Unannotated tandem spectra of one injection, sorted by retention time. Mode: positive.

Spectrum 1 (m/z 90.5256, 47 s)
79.018	0.71
87.007	0.29
88.003	0.19
88.023	1.00
88.078	0.03

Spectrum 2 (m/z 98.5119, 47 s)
77.998	0.34
87.006	1.00
88.000	0.53

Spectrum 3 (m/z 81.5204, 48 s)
78.426	0.71
79.021	1.00

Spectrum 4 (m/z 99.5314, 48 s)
79.015	0.48
88.023	1.00
89.023	0.47
89.040	0.53
97.123	0.15

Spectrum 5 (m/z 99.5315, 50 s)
79.017	0.32
88.023	0.47
97.030	1.00

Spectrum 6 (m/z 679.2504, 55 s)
78.964	0.03
163.077	0.03
289.918	0.03
328.312	0.04
337.105	0.39
338.112	0.16
347.038	0.03
361.116	0.03
365.136	1.00
365.186	0.05
366.139	0.20
366.965	0.05
367.136	0.05
464.998	0.03
468.972	0.03
492.908	0.04
529.557	0.03
628.488	0.04

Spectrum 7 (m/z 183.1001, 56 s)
84.960	0.17
86.960	0.18
95.051	0.45
95.084	0.33
97.969	0.44
97.989	0.19
101.064	0.24
113.964	0.19
123.087	0.19
124.986	0.19
125.991	0.23
127.008	0.19
137.094	0.22
139.183	0.17
141.957	0.50
142.994	0.21
143.992	0.18
144.030	0.24
147.043	0.19
147.079	0.34
150.025	0.25
152.034	0.22
155.069	0.51
156.073	0.19
160.070	0.19
160.970	0.18
162.066	0.21
163.052	0.19
165.091	0.23
166.108	0.23
167.106	0.19
168.039	0.25
173.044	0.21
177.980	0.27
181.047	0.32
183.099	1.00

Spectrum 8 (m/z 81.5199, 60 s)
79.019	1.00

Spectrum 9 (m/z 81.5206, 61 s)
79.017	1.00

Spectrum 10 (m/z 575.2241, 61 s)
148.047	0.17
150.062	0.15
163.078	0.12
169.014	0.12
197.011	0.15
229.021	0.13
233.073	0.22
233.084	0.14
238.978	0.13
261.038	0.14
261.109	0.52
262.118	0.39
276.076	0.15
301.098	0.14
308.096	0.17
327.086	0.11
331.093	0.15
335.342	0.12
337.104	1.00
337.184	0.13
337.392	0.13
338.102	0.45
365.138	0.88
365.193	0.16
366.136	0.36
372.094	0.12
398.130	0.20
410.068	0.14
431.102	0.13
438.985	0.14
439.147	0.15
444.694	0.16
464.202	0.15
479.050	0.13
545.251	0.12
557.088	0.16

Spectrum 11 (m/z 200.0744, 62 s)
91.053	1.00
95.051	0.57
99.043	0.47
104.964	0.52
105.035	0.43
113.984	0.45
117.938	0.54
119.062	0.49
125.102	0.47
126.096	0.43
127.085	0.59
133.990	0.42
139.096	0.53
141.988	0.48
153.097	0.58
155.017	0.87
156.017	0.42
156.095	0.62
158.085	0.52
158.965	0.51
159.063	0.62
159.867	0.55
159.967	0.94
160.993	0.50
169.065	0.59
173.947	0.54
176.067	0.72
176.968	0.49
177.082	0.43
178.979	0.58
181.084	0.61
182.016	0.43
182.160	0.57
183.004	0.50
183.098	0.47
200.070	0.91

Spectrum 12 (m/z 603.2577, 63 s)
205.102	0.17
209.093	0.18
225.996	0.18
227.172	0.14
253.170	0.18
261.111	0.48
262.115	0.14
262.151	0.18
263.120	0.17
271.982	0.20
302.058	0.16
326.098	0.15
327.179	0.18
337.096	0.19
337.158	0.19
338.006	0.19
346.176	0.18
348.121	0.22
365.135	1.00
366.140	0.40
367.152	0.16
382.988	0.18
407.082	0.22
409.042	0.16
411.047	0.24
427.111	0.15
427.288	0.18
431.044	0.21
436.963	0.18
461.091	0.19
490.048	0.20
517.173	0.18
521.141	0.21
532.990	0.16
559.098	0.16
577.205	0.15

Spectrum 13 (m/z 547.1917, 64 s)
105.033	0.15
160.995	0.13
188.070	0.20
194.966	0.11
205.100	0.16
206.094	0.14
219.032	0.10
222.011	0.12
225.987	0.13
234.077	0.10
260.053	0.19
261.107	0.13
262.115	0.14
264.079	0.15
273.022	0.13
287.058	0.15
334.022	0.22
337.102	1.00
337.154	0.15
338.112	0.29
338.161	0.14
353.068	0.13
360.874	0.12
365.139	0.11
365.196	0.15
393.909	0.11
404.167	0.10
419.164	0.12
423.057	0.17
461.238	0.13
462.943	0.12
484.211	0.10
497.940	0.17
501.095	0.17
509.008	0.12
527.122	0.12

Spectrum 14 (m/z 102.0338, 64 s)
79.018	1.00
84.874	0.03
84.960	0.07
88.023	0.51
88.121	0.05
91.028	0.09
97.029	0.16
100.029	0.17
100.106	0.05

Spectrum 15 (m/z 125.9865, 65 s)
79.017	0.40
84.958	1.00
90.948	0.30
98.060	0.30
100.045	0.35
102.017	0.10
109.063	0.33
114.037	0.12

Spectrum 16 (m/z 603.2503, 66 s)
95.086	0.15
163.065	0.13
167.009	0.15
197.053	0.11
247.005	0.15
250.026	0.11
261.106	0.28
262.151	0.12
285.051	0.12
288.924	0.14
330.026	0.19
340.074	0.17
345.163	0.15
348.110	0.16
365.139	1.00
366.140	0.34
368.040	0.12
370.087	0.11
377.413	0.21
418.103	0.15
425.075	0.14
425.153	0.15
442.052	0.15
443.148	0.13
445.239	0.12
450.494	0.20
455.207	0.19
471.292	0.17
489.146	0.17
496.680	0.15
502.252	0.16
510.601	0.12
511.608	0.14
512.539	0.14
527.103	0.16
600.258	0.13

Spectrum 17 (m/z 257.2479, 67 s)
89.055	0.33
97.068	0.43
105.036	0.72
109.100	0.36
122.024	0.41
130.056	0.33
152.041	0.47
157.089	0.36
163.076	1.00
164.077	0.41
165.087	0.28
169.016	0.27
179.001	0.31
180.063	0.32
187.169	0.36
189.037	0.33
196.231	0.25
198.042	0.28
205.079	0.35
207.042	0.38
211.064	0.30
213.021	0.27
215.040	0.36
216.047	0.38
217.082	0.30
223.950	0.30
236.049	0.25
236.153	0.31
237.055	0.35
239.121	0.48
239.150	0.56
240.305	0.29
240.928	0.27
247.049	0.25
249.131	0.39
257.251	0.62

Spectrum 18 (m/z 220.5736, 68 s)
86.060	0.28
104.990	0.60
105.035	1.00
106.028	0.29
118.999	0.46
127.073	0.35
129.033	0.49
136.074	0.55
158.094	0.50
160.990	0.50
163.042	0.41
163.085	0.21
165.051	0.37
169.068	0.09
173.039	0.19
175.013	0.54
175.063	0.51
177.105	0.37
178.933	0.41
179.937	0.36
181.908	0.43
183.101	0.31
185.119	0.32
187.006	0.42
193.129	0.19
194.067	0.38
194.904	0.48
197.048	0.40
197.112	0.24
199.062	0.58
201.017	0.34
203.057	0.62
206.051	0.43
209.064	0.45
218.083	0.42
219.060	0.53

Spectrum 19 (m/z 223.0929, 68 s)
80.008	0.52
105.033	0.40
107.083	0.36
119.085	0.42
142.923	0.29
144.984	0.23
151.079	0.25
152.068	0.53
155.064	0.28
156.869	0.29
159.965	0.36
163.032	0.26
163.113	0.40
164.988	0.30
170.085	0.37
173.994	0.35
180.960	0.48
183.095	0.21
184.035	0.29
194.117	0.34
196.930	0.38
198.961	0.44
200.070	0.27
204.067	0.73
204.985	0.35
205.016	0.37
205.042	0.31
205.083	0.24
205.125	0.25
207.068	0.18
207.128	0.15
210.063	0.45
211.061	0.42
213.079	0.21
216.966	0.35
223.094	1.00

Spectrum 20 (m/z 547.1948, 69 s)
147.072	0.14
149.055	0.17
158.002	0.16
182.985	0.17
188.079	0.17
189.070	0.16
205.099	0.23
213.082	0.15
214.880	0.14
219.023	0.15
226.163	0.12
233.081	0.14
233.116	0.21
259.031	0.13
267.161	0.15
270.198	0.15
301.184	0.12
311.105	0.15
325.025	0.20
337.104	1.00
337.177	0.12
338.105	0.30
357.197	0.13
413.978	0.16
454.291	0.15
472.324	0.17
474.011	0.15
485.358	0.14
489.212	0.13
499.178	0.17
508.124	0.20
510.129	0.17
513.246	0.17
514.197	0.14
515.487	0.14
526.980	0.22

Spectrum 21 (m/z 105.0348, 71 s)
81.035	0.25
95.050	0.59
99.027	0.57
105.034	1.00

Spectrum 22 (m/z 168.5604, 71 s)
80.946	0.49
83.083	0.74
97.991	0.67
99.055	0.74
105.031	1.00
105.072	1.00
105.964	0.57
106.034	0.81
107.081	0.47
107.961	0.50
109.065	0.48
109.098	0.65
110.975	0.66
111.972	0.72
117.962	0.67
121.973	0.76
123.117	0.49
125.060	0.73
125.984	0.49
126.959	0.66
127.973	0.64
128.035	0.84
132.984	0.77
133.013	0.73
139.112	0.71
141.986	0.53
146.034	0.58
149.961	0.57
150.967	0.85
151.038	0.59
151.980	0.60
153.994	0.53
162.011	0.91
165.062	0.66
166.059	0.62
167.043	0.53

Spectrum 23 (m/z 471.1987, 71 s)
107.089	0.27
130.090	0.24
163.081	0.24
212.050	0.26
218.979	0.31
229.034	0.21
232.019	0.27
233.080	0.20
235.076	0.23
241.147	0.28
257.105	0.24
261.112	0.43
262.028	0.23
262.128	0.22
267.164	0.25
273.006	0.38
290.976	0.28
295.996	0.27
325.086	0.20
330.052	0.27
337.103	1.00
338.101	0.42
339.091	0.29
351.024	0.22
352.774	0.31
365.133	0.23
369.380	0.30
375.015	0.29
384.176	0.25
405.227	0.22
409.400	0.28
410.942	0.33
411.095	0.24
413.271	0.20
427.094	0.20
451.229	0.19

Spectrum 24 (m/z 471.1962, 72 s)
109.098	0.34
125.096	0.36
130.160	1.00
157.084	0.48
158.087	0.23
158.991	0.35
160.798	0.22
172.101	0.31
182.048	0.31
199.090	0.23
215.025	0.22
216.027	0.38
218.103	0.23
219.062	0.30
233.082	0.38
269.068	0.40
281.040	0.39
285.058	0.23
286.079	0.31
290.786	0.34
301.136	0.21
303.098	0.27
318.318	0.23
327.881	0.41
331.067	0.25
335.169	0.27
337.104	0.91
338.119	0.20
339.103	0.22
384.106	0.27
400.976	0.23
401.024	0.22
411.133	0.30
412.988	0.21
413.267	0.27
425.098	0.26

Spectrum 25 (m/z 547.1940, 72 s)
105.031	0.14
146.056	0.11
149.060	0.14
163.075	0.13
187.118	0.10
188.068	0.30
190.958	0.11
198.009	0.12
205.095	0.28
206.105	0.13
207.103	0.13
231.169	0.11
233.074	0.14
242.102	0.11
244.039	0.12
247.021	0.16
256.923	0.11
261.110	0.14
268.130	0.12
282.967	0.13
293.130	0.16
311.084	0.12
335.179	0.15
337.102	1.00
338.110	0.19
340.118	0.13
349.190	0.11
364.095	0.11
365.139	0.16
368.933	0.19
427.801	0.12
435.103	0.13
444.090	0.13
483.962	0.15
513.111	0.11
541.044	0.12

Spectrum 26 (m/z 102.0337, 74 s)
79.018	1.00
84.957	0.16
86.019	0.09
87.996	0.13
88.024	0.97
88.067	0.06
90.884	0.07
97.027	0.42
100.032	0.30

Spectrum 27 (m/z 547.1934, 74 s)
111.915	0.22
149.070	0.19
163.075	0.19
170.060	0.17
184.076	0.22
188.072	0.27
189.073	0.20
205.111	0.54
214.044	0.19
229.067	0.15
233.075	0.40
234.083	0.18
245.022	0.16
261.104	0.23
269.042	0.18
285.068	0.17
301.916	0.17
324.957	0.16
335.066	0.14
335.182	0.20
337.104	1.00
338.106	0.29
362.372	0.17
365.139	0.32
368.124	0.15
389.055	0.17
389.086	0.17
396.094	0.15
407.052	0.16
408.946	0.19
413.089	0.22
453.173	0.19
482.983	0.16
490.057	0.17
498.983	0.15
511.163	0.14

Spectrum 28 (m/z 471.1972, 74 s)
126.040	0.16
130.156	0.40
157.086	0.21
163.078	0.20
178.994	0.22
201.070	0.16
203.051	0.27
207.054	0.20
215.025	0.21
220.028	0.21
233.076	0.34
239.129	0.18
245.947	0.20
249.075	0.18
261.108	0.31
264.981	0.21
265.030	0.20
267.122	0.19
270.015	0.20
276.966	0.20
279.104	0.19
280.068	0.18
283.114	0.18
303.147	0.22
312.088	0.28
313.089	0.19
322.028	0.25
331.060	0.20
337.106	1.00
338.107	0.41
352.012	0.24
417.883	0.20
423.135	0.20
434.087	0.17
435.157	0.23
437.187	0.19

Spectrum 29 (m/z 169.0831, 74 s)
82.014	0.67
100.035	0.71
105.031	1.00
105.975	0.67
106.071	0.75
108.938	0.67
109.028	0.77
109.063	0.67
110.005	0.60
116.001	0.55
116.967	0.77
118.957	0.64
119.016	0.40
121.969	0.72
123.953	0.47
123.968	0.45
125.989	0.64
126.950	0.46
128.019	0.49
129.056	0.54
138.024	0.63
138.043	0.61
139.977	0.59
141.054	0.47
142.999	0.64
145.021	0.76
146.025	0.64
149.967	0.87
151.082	0.77
151.948	0.64
152.950	0.53
158.035	0.69
165.980	0.88
169.080	0.55

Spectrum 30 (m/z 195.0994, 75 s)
84.960	0.43
92.964	0.25
95.020	0.50
95.084	0.44
98.026	0.26
99.082	0.60
126.138	0.36
129.947	0.40
133.087	0.44
135.104	0.49
136.075	1.00
137.077	0.58
141.967	0.22
142.966	0.33
144.962	0.13
149.965	0.42
150.062	0.18
159.084	0.50
161.983	0.40
162.021	0.08
165.975	0.33
167.083	0.62
167.979	0.47
170.971	0.38
178.086	0.34
192.997	0.36

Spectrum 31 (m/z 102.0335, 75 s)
79.019	1.00
84.046	0.23
84.959	0.54
88.023	0.69
88.864	0.17
91.028	0.19
92.939	0.12
96.919	0.20
97.031	0.18
100.035	0.25

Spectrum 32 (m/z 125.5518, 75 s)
79.056	0.84
81.016	0.44
84.962	0.93
88.020	1.00

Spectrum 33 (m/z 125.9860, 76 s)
81.077	0.40
83.049	0.58
83.083	0.66
84.879	0.50
84.961	1.00
95.014	0.37
96.072	0.28
98.060	0.63
106.978	0.66
107.089	0.93
109.104	0.67
112.963	0.23
113.031	0.51
114.043	0.39

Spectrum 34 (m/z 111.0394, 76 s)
79.017	0.79
83.047	0.56
87.012	1.00
88.018	0.67
91.992	0.45
97.027	0.75
97.997	0.92
99.013	0.63
100.032	0.77
109.075	0.49
109.125	0.32

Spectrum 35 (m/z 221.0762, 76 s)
85.066	0.30
95.016	0.51
99.041	0.48
105.032	1.00
115.973	0.38
119.974	0.63
132.052	0.34
133.027	0.32
137.059	0.33
147.035	0.43
151.004	0.41
155.027	0.50
160.128	0.49
160.991	0.39
166.085	0.33
169.109	0.49
174.057	0.41
179.001	0.38
185.108	0.44
185.127	0.38
190.061	0.38
193.019	0.36
193.074	0.51
194.028	0.48
197.020	0.40
197.045	0.78
202.148	0.31
203.034	0.46
203.054	0.53
204.939	0.35
209.061	0.39
210.986	0.48
212.054	0.30
215.025	0.52
216.965	0.33
221.077	0.43

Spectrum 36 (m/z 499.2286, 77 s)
105.033	0.11
167.117	0.12
203.057	0.10
211.027	0.11
221.008	0.11
243.102	0.12
250.108	0.11
257.954	0.13
261.107	0.32
280.071	0.10
285.061	0.12
285.098	0.15
295.077	0.15
301.056	0.19
321.051	0.12
321.115	0.16
329.145	0.15
330.948	0.13
337.104	0.14
337.139	0.11
337.205	0.19
338.075	0.17
339.103	0.13
339.220	0.12
340.114	0.11
341.072	0.12
364.027	0.11
365.136	1.00
366.137	0.36
367.140	0.17
368.967	0.13
374.964	0.12
388.055	0.14
417.050	0.16
421.108	0.12
430.676	0.13

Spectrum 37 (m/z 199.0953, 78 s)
91.053	0.85
92.059	0.36
95.047	0.58
99.045	0.42
105.034	0.74
107.048	0.64
107.081	0.75
111.019	0.31
111.076	0.65
115.979	0.56
116.926	0.59
119.061	0.59
128.940	0.21
137.056	0.61
139.070	0.42
141.051	0.61
146.058	0.87
146.961	0.74
149.024	0.56
155.017	1.00
156.974	0.58
157.029	0.86
160.987	0.49
169.989	0.22
170.958	0.52
175.954	0.45
178.107	0.14
181.078	0.41
181.123	0.38
182.088	0.54
182.977	0.52
183.060	0.69
196.050	0.55
197.014	0.24

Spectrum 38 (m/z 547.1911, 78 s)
115.956	0.24
151.987	0.24
160.992	0.17
188.066	1.00
198.995	0.20
205.096	0.85
206.097	0.17
208.062	0.20
213.050	0.29
231.184	0.26
251.055	0.28
273.012	0.17
282.138	0.19
283.144	0.19
308.861	0.20
327.046	0.19
333.168	0.31
337.104	0.96
338.108	0.32
342.266	0.20
351.206	0.19
354.976	0.18
365.006	0.24
365.139	0.43
371.170	0.20
373.995	0.26
374.118	0.20
377.081	0.41
381.002	0.26
407.065	0.20
409.066	0.21
421.851	0.21
448.538	0.21
485.025	0.24
523.867	0.18
526.510	0.19

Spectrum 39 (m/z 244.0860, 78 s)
105.033	0.40
109.061	0.56
127.071	1.00
140.983	0.60
145.103	0.55
149.138	0.52
160.987	0.45
167.101	0.32
169.045	0.62
169.125	0.48
183.104	0.57
186.916	0.47
189.138	0.59
191.131	0.57
193.005	0.67
199.059	0.40
203.035	0.72
203.102	0.23
203.162	0.28
203.831	0.40
203.939	0.43
204.025	0.36
204.934	0.32
206.059	0.63
209.153	0.50
216.026	0.66
217.044	0.33
219.050	0.33
221.011	0.67
221.949	0.29
222.058	0.63
227.133	0.52
233.071	0.57
235.089	0.48
236.085	0.49
242.275	0.53

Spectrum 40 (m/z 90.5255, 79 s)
79.017	0.56
88.024	1.00
89.025	0.26

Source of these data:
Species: Homo sapiens
MS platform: maXis (Bruker Daltonics maXis series)
Preparation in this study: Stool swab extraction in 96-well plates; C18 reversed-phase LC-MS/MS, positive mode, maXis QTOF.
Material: human stool
Study: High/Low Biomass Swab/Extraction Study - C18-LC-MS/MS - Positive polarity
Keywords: HighBiomass, LowBiomass
Accession: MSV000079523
